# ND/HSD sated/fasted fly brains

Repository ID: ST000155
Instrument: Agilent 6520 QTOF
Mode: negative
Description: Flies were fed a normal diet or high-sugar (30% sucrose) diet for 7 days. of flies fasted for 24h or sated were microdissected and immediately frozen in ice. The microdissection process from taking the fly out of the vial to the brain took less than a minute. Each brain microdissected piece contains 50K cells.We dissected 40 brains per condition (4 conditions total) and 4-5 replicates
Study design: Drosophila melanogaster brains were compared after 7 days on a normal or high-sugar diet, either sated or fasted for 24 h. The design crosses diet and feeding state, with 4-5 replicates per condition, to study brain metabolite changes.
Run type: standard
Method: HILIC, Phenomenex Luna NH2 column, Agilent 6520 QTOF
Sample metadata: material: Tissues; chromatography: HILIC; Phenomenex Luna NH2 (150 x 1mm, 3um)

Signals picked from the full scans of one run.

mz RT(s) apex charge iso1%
265.150 1647 1.2e3 - -
280.987 1647 5.2e2 - -
628.749 1648 6.4e2 - -
444.860 1648 6.0e2 - -
253.020 1649 9.2e2 - -
227.202 1650 9.0e2 - -
253.218 1650 7.1e2 - -
312.986 1651 1.2e3 - -
174.058 1651 1.1e3 - -
290.909 1651 8.9e2 - -
194.935 1652 1.1e3 - -
311.168 1652 1.0e3 - -
241.220 1652 9.2e2 - -
458.830 1652 7.0e2 - -
215.917 1652 5.3e2 - -
325.186 1653 1.2e3 - -
276.877 1653 8.2e2 - -
324.023 1653 7.6e2 - -
116.999 1653 4.8e2 - -
350.109 1654 6.1e2 - -
157.086 1654 5.8e2 - -
330.905 1654 5.2e2 - -
330.991 1655 1.0e3 - -
253.024 1655 9.5e2 - -
235.920 1656 7.8e2 - -
390.961 1656 7.2e2 - -
196.993 1656 6.6e2 - -
339.198 1656 5.1e2 - -
271.157 1657 7.0e2 - -
430.970 1657 5.5e2 - -
524.206 1657 5.4e2 - -
205.162 1657 5.1e2 - -
586.330 1657 4.9e2 - -
272.884 1658 8.9e2 - -
275.106 1658 6.8e2 - -
416.870 1658 5.0e2 - -
691.981 1659 6.8e2 - -
117.003 1659 5.8e2 - -
367.888 1659 5.6e2 - -
295.889 1660 7.1e2 - -
334.013 1660 7.0e2 - -
260.918 1660 5.4e2 - -
289.908 1661 1.3e3 - -
290.909 1661 8.3e2 - -
520.846 1661 5.3e2 - -
508.807 1661 5.0e2 - -
213.012 1662 7.0e2 - -
115.077 1662 6.3e2 - -
578.817 1662 4.9e2 - -
444.865 1663 8.8e2 - -
440.874 1663 7.1e2 - -
199.172 1663 6.4e2 - -
174.061 1664 1.0e3 - -
268.159 1664 5.9e2 - -
551.774 1664 5.6e2 - -
226.009 1664 5.2e2 - -
235.924 1664 5.1e2 - -
199.074 1664 4.7e2 - -
465.302 1666 9.1e2 - -
270.934 1666 9.0e2 - -
807.991 1666 7.6e2 - -
324.020 1667 8.3e2 - -
192.068 1667 5.7e2 - -
268.155 1667 5.1e2 - -
290.906 1668 1.1e3 - -
268.901 1668 9.0e2 - -
233.059 1668 8.5e2 - -
334.017 1668 7.5e2 - -
276.879 1668 7.2e2 - -
908.052 1668 5.1e2 - -
129.055 1668 4.9e2 - -
983.998 1669 9.4e2 - -
997.016 1669 7.6e2 - -
416.274 1669 5.9e2 - -
129.091 1669 5.7e2 - -
259.924 1669 5.4e2 - -
348.911 1670 5.0e2 - -
272.880 1671 1.0e3 - -
451.304 1671 6.5e2 - -
318.151 1671 6.2e2 - -
256.233 1671 5.6e2 - -
706.990 1672 6.9e2 - -
443.865 1672 6.1e2 - -
345.012 1672 5.8e2 - -
586.336 1672 5.4e2 - -
552.805 1673 8.1e2 - -
318.890 1673 7.6e2 - -
983.989 1674 8.7e2 - -
174.059 1675 1.1e3 - -
233.061 1675 9.1e2 - -
211.925 1675 7.8e2 - -
346.879 1675 6.8e2 - -
226.012 1675 6.0e2 - -
342.502 1675 5.8e2 - -
259.921 1676 8.1e2 - -
195.037 1676 6.4e2 - -
374.856 1676 5.1e2 - -
958.976 1677 6.7e2 - -
630.757 1677 4.7e2 - -
330.988 1678 1.2e3 - -
268.900 1678 8.0e2 - -
628.746 1678 6.5e2 - -
388.819 1678 5.0e2 - -
585.328 1679 1.1e3 - -
257.926 1679 9.8e2 - -
155.061 1679 8.9e2 - -
209.068 1679 8.0e2 - -
330.852 1679 6.8e2 - -
112.985 1679 6.5e2 - -
537.238 1679 5.5e2 - -
212.918 1680 1.2e3 - -
177.040 1680 1.1e3 - -
235.921 1680 6.3e2 - -
137.936 1681 1.3e3 - -
120.037 1681 7.0e2 - -
416.875 1681 6.6e2 - -
518.848 1681 6.0e2 - -
295.891 1681 5.4e2 - -
188.903 1681 5.3e2 - -
225.508 1681 5.0e2 - -
285.048 1682 1.3e3 - -
365.888 1682 1.1e3 - -
271.161 1682 5.5e2 - -
477.839 1682 5.3e2 - -
444.866 1683 6.6e2 - -
444.970 1683 5.5e2 - -
416.265 1684 5.5e2 - -
1062.016 1684 4.8e2 - -
350.111 1685 7.9e2 - -
571.312 1685 7.6e2 - -
380.971 1685 5.1e2 - -
273.006 1685 4.8e2 - -
216.013 1686 6.7e2 - -
171.101 1686 5.9e2 - -
312.983 1687 8.8e2 - -
334.016 1687 6.4e2 - -
196.992 1687 6.0e2 - -
114.927 1688 1.1e3 - -
415.868 1688 6.7e2 - -
417.071 1688 6.6e2 - -
457.829 1688 5.4e2 - -
139.008 1688 5.1e2 - -
435.086 1689 1.1e3 - -
413.828 1689 1.0e3 - -
318.886 1689 7.5e2 - -
367.885 1689 6.4e2 - -
116.963 1690 7.9e2 - -
192.071 1690 7.2e2 - -
263.041 1690 5.5e2 - -
110.975 1690 5.3e2 - -
330.852 1690 4.9e2 - -
138.018 1690 4.9e2 - -
342.003 1691 9.6e2 - -
348.868 1691 6.3e2 - -
435.083 1692 1.1e3 - -
270.931 1692 8.1e2 - -
157.086 1692 5.9e2 - -
275.112 1692 5.7e2 - -
444.861 1693 6.7e2 - -
281.247 1693 5.1e2 - -
356.995 1693 5.0e2 - -
227.199 1694 8.2e2 - -
236.178 1694 6.7e2 - -
225.511 1694 5.0e2 - -
1030.012 1695 1.3e3 - -
152.931 1695 1.0e3 - -
323.524 1695 1.0e3 2 58
212.919 1695 8.9e2 - -
177.038 1695 8.7e2 - -
211.928 1695 7.6e2 - -
318.151 1695 5.1e2 - -
312.986 1696 9.6e2 - -
233.058 1696 8.1e2 - -
141.016 1696 6.8e2 - -
1031.980 1696 6.7e2 - -
275.881 1696 6.5e2 - -
193.051 1697 8.1e2 - -
195.034 1697 7.9e2 - -
455.835 1697 5.6e2 - -
261.057 1697 5.4e2 - -
295.888 1697 5.1e2 - -
390.813 1697 4.9e2 - -
257.923 1698 7.2e2 - -
330.846 1698 7.1e2 - -
416.872 1698 5.0e2 - -
477.841 1698 4.8e2 - -
212.914 1699 1.0e3 - -
444.864 1699 7.5e2 - -
259.919 1699 5.4e2 - -
270.937 1700 7.3e2 - -
346.880 1700 5.9e2 - -
197.903 1700 5.8e2 - -
195.905 1700 5.1e2 - -
343.003 1700 4.9e2 - -
129.091 1700 4.7e2 - -
115.076 1701 1.0e3 - -
196.995 1701 6.7e2 - -
166.025 1702 1.1e3 - -
324.018 1702 6.2e2 - -
1016.986 1702 5.9e2 - -
